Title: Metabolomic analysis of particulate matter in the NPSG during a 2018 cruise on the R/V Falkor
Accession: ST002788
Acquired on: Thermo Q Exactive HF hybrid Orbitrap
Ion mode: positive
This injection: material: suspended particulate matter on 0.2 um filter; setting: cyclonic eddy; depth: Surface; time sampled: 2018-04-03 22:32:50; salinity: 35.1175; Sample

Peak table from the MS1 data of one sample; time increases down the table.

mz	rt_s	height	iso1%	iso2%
443.904	1270	1.5e5	-	-
615.313	1270	1.3e5	-	-
102.092	1270	1.2e5	-	-
382.867	1270	9.0e4	-	-
414.850	1271	2.9e5	-	-
706.841	1271	2.3e5	-	-
782.738	1271	1.8e5	-	-
237.110	1271	1.3e5	-	-
248.931	1272	2.1e5	-	-
332.869	1272	2.0e5	-	-
537.875	1273	1.9e5	-	-
593.330	1273	1.8e5	-	-
660.780	1273	1.7e5	-	-
166.065	1273	1.5e5	-	-
655.331	1274	3.0e5	-	-
554.816	1274	2.5e5	-	-
866.760	1274	2.3e5	-	-
544.829	1274	1.4e5	-	-
73.532	1274	1.0e5	-	-
708.313	1275	2.1e5	-	-
514.834	1275	1.8e5	-	-
865.786	1275	1.4e5	-	-
132.102	1275	1.2e5	-	-
454.843	1275	1.1e5	-	-
114.559	1275	9.8e4	-	-
84.056	1275	9.6e4	-	-
104.009	1276	3.3e5	-	-
624.330	1276	2.5e5	-	-
696.853	1276	2.0e5	-	-
870.703	1277	3.1e5	-	-
611.805	1277	1.6e5	-	-
781.304	1278	3.2e5	-	-
699.797	1278	2.6e5	-	-
129.062	1278	2.3e5	-	-
455.846	1278	1.5e5	-	-
586.786	1278	1.5e5	-	-
613.840	1278	1.4e5	-	-
123.007	1278	1.2e5	-	-
848.720	1279	2.6e5	-	-
755.816	1279	2.2e5	-	-
542.320	1279	1.9e5	-	-
754.785	1279	1.8e5	-	-
790.822	1279	1.6e5	-	-
591.859	1279	1.5e5	-	-
876.276	1279	1.4e5	-	-
505.842	1279	1.1e5	-	-
586.821	1280	3.4e5	-	-
823.796	1280	3.4e5	-	-
728.823	1280	3.4e5	-	-
209.973	1280	3.0e5	-	-
837.729	1280	2.4e5	-	-
721.778	1280	2.1e5	-	-
624.831	1280	1.9e5	-	-
593.807	1280	1.9e5	-	-
594.832	1280	1.7e5	-	-
421.870	1280	1.4e5	-	-
616.816	1280	1.2e5	-	-
169.086	1280	1.2e5	-	-
228.910	1281	2.3e5	-	-
582.840	1281	1.7e5	-	-
715.799	1282	1.6e5	-	-
664.350	1283	3.1e5	72	-
531.833	1283	2.5e5	-	-
635.321	1283	2.0e5	60	-
726.790	1283	1.8e5	-	-
547.834	1283	1.5e5	-	-
142.967	1283	1.5e5	-	-
560.859	1283	1.4e5	-	-
382.905	1284	3.4e5	-	-
682.826	1284	3.3e5	-	-
751.775	1284	3.2e5	-	-
748.332	1284	2.8e5	-	-
651.825	1284	2.8e5	-	-
613.340	1284	2.8e5	-	-
622.358	1284	2.7e5	-	-
342.898	1284	2.3e5	-	-
227.276	1284	2.3e5	-	-
773.756	1284	2.1e5	-	-
604.319	1284	2.0e5	-	-
761.795	1284	2.0e5	-	-
598.843	1284	2.0e5	-	-
652.763	1284	1.9e5	-	-
582.340	1284	1.9e5	-	-
608.777	1284	1.7e5	-	-
736.747	1284	1.7e5	-	-
783.778	1284	1.6e5	-	-
224.912	1284	1.6e5	-	-
671.835	1284	1.5e5	-	-
268.014	1284	1.5e5	-	-
622.797	1284	1.4e5	-	-
765.743	1284	1.4e5	-	-
640.834	1285	3.1e5	-	-
524.820	1285	2.9e5	-	-
572.809	1285	2.7e5	-	-
637.796	1285	2.4e5	64	-
816.785	1285	2.4e5	-	-
692.785	1285	2.0e5	-	-
704.807	1285	1.9e5	-	-
506.874	1285	1.8e5	-	-
684.797	1285	1.6e5	-	-
532.835	1285	1.6e5	-	-
102.092	1285	1.5e5	-	-
719.304	1285	1.5e5	-	-
569.814	1285	1.2e5	-	-
83.038	1285	1.1e5	-	-
398.842	1285	1.1e5	-	-
670.804	1285	3.2e5	-	-
700.766	1285	2.1e5	-	-
834.786	1285	1.9e5	-	-
268.902	1285	1.7e5	-	-
678.816	1285	1.5e5	-	-
128.877	1285	1.4e5	-	-
455.865	1286	2.9e5	-	-
746.799	1286	2.6e5	-	-
830.779	1286	2.4e5	-	-
236.933	1286	2.3e5	-	-
128.845	1286	2.3e5	-	-
626.839	1286	2.3e5	-	-
571.349	1286	2.3e5	-	-
802.820	1286	1.7e5	-	-
436.841	1286	1.7e5	-	-
237.110	1286	1.6e5	-	-
872.772	1286	1.6e5	-	-
549.368	1286	1.2e5	-	-
235.850	1286	1.2e5	-	-
61.975	1286	1.1e5	-	-
835.757	1287	3.2e5	-	-
697.823	1287	2.9e5	-	-
90.977	1287	2.4e5	-	-
731.764	1287	2.2e5	-	-
94.546	1287	2.1e5	-	-
631.816	1287	2.0e5	-	-
755.817	1287	2.0e5	-	-
600.815	1287	1.9e5	-	-
315.907	1287	1.8e5	-	-
714.767	1287	1.8e5	-	-
803.285	1287	1.3e5	-	-
793.766	1288	3.3e5	-	-
609.834	1288	3.1e5	-	-
662.817	1288	2.9e5	-	-
666.321	1288	2.9e5	-	-
790.323	1288	2.8e5	-	-
877.749	1288	2.7e5	-	-
546.799	1288	2.4e5	-	-
792.295	1288	2.4e5	-	-
317.917	1288	2.0e5	-	-
713.825	1288	1.9e5	-	-
589.824	1288	1.9e5	-	-
846.748	1288	1.8e5	-	-
646.313	1288	1.6e5	-	-
784.744	1288	1.6e5	-	-
874.305	1288	1.6e5	-	-
266.929	1288	1.2e5	-	-
111.040	1288	1.0e5	-	-
886.764	1289	3.2e5	-	-
861.780	1289	3.1e5	-	-
850.790	1289	3.1e5	-	-
615.814	1289	3.1e5	-	-
739.313	1289	2.8e5	-	-
656.834	1289	2.5e5	-	-
620.825	1289	2.1e5	-	-
608.802	1289	2.1e5	-	-
677.312	1289	2.1e5	-	-
805.760	1289	1.6e5	-	-
233.991	1289	1.5e5	-	-
408.869	1290	3.0e5	-	-
762.765	1290	2.6e5	-	-
865.285	1290	2.6e5	-	-
711.757	1290	2.6e5	-	-
895.785	1290	2.5e5	-	-
330.876	1290	1.7e5	-	-
841.771	1290	1.4e5	-	-
